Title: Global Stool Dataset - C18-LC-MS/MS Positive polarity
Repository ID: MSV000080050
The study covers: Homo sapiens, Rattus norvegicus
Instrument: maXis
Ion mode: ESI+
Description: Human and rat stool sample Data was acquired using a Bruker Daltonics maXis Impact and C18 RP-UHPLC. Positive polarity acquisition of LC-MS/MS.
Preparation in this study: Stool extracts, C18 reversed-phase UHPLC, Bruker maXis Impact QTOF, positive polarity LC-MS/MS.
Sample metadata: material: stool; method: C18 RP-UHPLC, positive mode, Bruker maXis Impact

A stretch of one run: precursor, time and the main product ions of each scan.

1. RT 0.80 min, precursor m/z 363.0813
100.0750, 9 | 108.0457, 16 | 110.0735, 9 | 118.0294, 10 | 130.1080, 9 | 136.0382, 100 | 136.0773, 14 | 140.0682, 12 | 142.0852, 10 | 146.0233, 74 | 156.0728, 9 | 164.0322, 59 | 174.0164, 16 | 185.0695, 11 | 201.0630, 10 | 260.0994, 27 | 261.1055, 11 | 278.1124, 27 | 281.0532, 38 | 299.0681, 11 | 304.0908, 50 | 309.0446, 25 | 317.0766, 9 | 327.0616, 62 | 328.0640, 19 | 345.0705, 81 | 345.1447, 11 | 363.0852, 16

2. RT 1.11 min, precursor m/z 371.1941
119.0894, 28 | 122.0935, 16 | 134.0600, 16 | 139.0585, 13 | 152.0711, 18 | 164.0661, 15 | 166.9840, 13 | 167.0174, 20 | 169.0764, 13 | 175.1219, 14 | 182.0869, 16 | 187.1030, 27 | 190.0537, 16 | 199.1830, 16 | 200.1087, 15 | 208.0562, 14 | 232.0673, 14 | 239.1523, 14 | 248.1335, 15 | 250.1027, 15 | 250.1222, 14 | 258.0562, 14 | 261.1413, 16 | 262.3141, 15 | 278.1286, 13 | 301.1669, 14 | 308.1329, 13 | 371.1913, 100

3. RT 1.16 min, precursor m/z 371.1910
81.0742, 18 | 99.1010, 18 | 111.0532, 20 | 130.0514, 25 | 134.0623, 20 | 147.1144, 19 | 151.0840, 24 | 175.0718, 20 | 182.0792, 23 | 185.1641, 19 | 187.1038, 20 | 190.0921, 25 | 191.9823, 18 | 205.0892, 17 | 206.1209, 17 | 218.0990, 18 | 225.1246, 28 | 227.0860, 21 | 228.1406, 19 | 242.1057, 24 | 266.1021, 16 | 292.1767, 20 | 334.0838, 19 | 353.1732, 21 | 355.1254, 16 | 356.1174, 21 | 369.1568, 16 | 371.1913, 100

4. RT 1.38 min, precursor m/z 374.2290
126.0543, 41 | 146.0924, 61 | 148.0592, 48 | 149.0678, 46 | 166.0472, 48 | 174.0725, 44 | 181.0918, 46 | 192.1034, 52 | 194.0743, 46 | 199.1816, 100 | 201.0967, 40 | 207.0855, 43 | 213.0243, 45 | 217.1113, 43 | 225.0780, 39 | 231.0601, 44 | 255.1088, 37 | 261.1405, 54 | 266.1444, 43 | 286.0646, 39 | 298.0892, 42 | 335.1727, 38 | 337.0420, 42 | 355.1385, 40 | 356.1513, 46 | 357.1103, 57 | 357.1563, 53 | 372.1876, 77

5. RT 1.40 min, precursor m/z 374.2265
129.1018, 50 | 132.0483, 60 | 147.0743, 41 | 148.0574, 66 | 160.1058, 56 | 162.0989, 37 | 164.0447, 45 | 167.0765, 52 | 178.0852, 41 | 189.1155, 44 | 199.1004, 58 | 199.1797, 74 | 200.1072, 49 | 206.1026, 37 | 207.1084, 49 | 230.1349, 48 | 248.0984, 45 | 261.1438, 59 | 265.0823, 46 | 279.1292, 37 | 299.1661, 42 | 312.1240, 48 | 331.1316, 40 | 337.0879, 100 | 354.1479, 64 | 356.1505, 62 | 372.1365, 40 | 372.2006, 54

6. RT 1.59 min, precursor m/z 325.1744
110.0713, 43 | 120.0787, 33 | 125.0706, 46 | 126.0923, 26 | 133.0286, 17 | 136.0743, 32 | 146.0256, 18 | 148.0360, 25 | 159.0938, 20 | 166.0460, 22 | 172.0407, 24 | 185.0910, 17 | 205.0955, 20 | 207.1161, 26 | 210.1125, 19 | 219.9825, 18 | 220.1131, 19 | 222.1019, 16 | 223.0926, 20 | 225.1214, 100 | 246.0449, 21 | 267.1764, 18 | 282.1791, 78 | 284.9911, 18 | 293.0530, 76 | 305.1053, 17 | 311.0678, 25 | 323.1548, 20

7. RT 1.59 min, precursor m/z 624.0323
331.9529, 3 | 393.9673, 3 | 413.9770, 2 | 455.9891, 3 | 475.9930, 4 | 477.9879, 6 | 540.0056, 14 | 558.0151, 6 | 622.0287, 100 | 624.0358, 3

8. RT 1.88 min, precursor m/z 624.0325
331.9538, 3 | 393.9720, 5 | 413.9754, 2 | 415.9711, 3 | 455.9883, 2 | 475.9936, 3 | 477.9859, 6 | 540.0051, 14 | 558.0143, 5 | 622.0287, 100 | 624.0328, 3

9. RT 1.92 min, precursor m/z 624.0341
393.9716, 4 | 413.9757, 3 | 415.9705, 3 | 455.9850, 4 | 475.9945, 5 | 477.9883, 6 | 540.0045, 16 | 541.0067, 3 | 558.0148, 5 | 622.0289, 100 | 624.0359, 3

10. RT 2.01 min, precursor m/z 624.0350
413.9766, 3 | 415.9702, 3 | 455.9876, 4 | 475.9911, 3 | 477.9881, 5 | 540.0056, 11 | 541.0073, 2 | 558.0167, 4 | 622.0293, 100 | 624.0352, 3

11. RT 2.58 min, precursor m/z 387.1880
103.0538, 8 | 110.0717, 11 | 115.0875, 9 | 116.0698, 9 | 123.0398, 9 | 136.0761, 13 | 143.1171, 9 | 148.0770, 9 | 182.1162, 10 | 185.1625, 10 | 194.1127, 10 | 197.1281, 15 | 199.0743, 9 | 209.1301, 8 | 215.0994, 9 | 220.1121, 9 | 226.1143, 15 | 227.0742, 11 | 227.1100, 8 | 253.1751, 9 | 259.1246, 12 | 270.1785, 9 | 293.1416, 9 | 297.1579, 27 | 326.1447, 9 | 339.1597, 10 | 385.2002, 13 | 387.1858, 100

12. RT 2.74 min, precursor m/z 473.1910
130.0836, 26 | 133.0607, 18 | 136.0737, 22 | 150.0542, 22 | 153.0523, 31 | 169.0918, 20 | 187.1430, 49 | 203.0316, 28 | 215.1383, 25 | 231.0285, 81 | 231.0666, 23 | 231.1131, 19 | 233.0370, 18 | 263.0705, 19 | 278.0534, 22 | 279.0613, 43 | 281.0747, 26 | 307.0576, 32 | 309.0747, 21 | 324.0582, 26 | 339.0846, 63 | 341.1001, 100 | 342.1035, 33 | 367.0793, 40 | 385.0903, 34 | 386.0945, 18 | 471.2057, 18 | 473.1938, 17
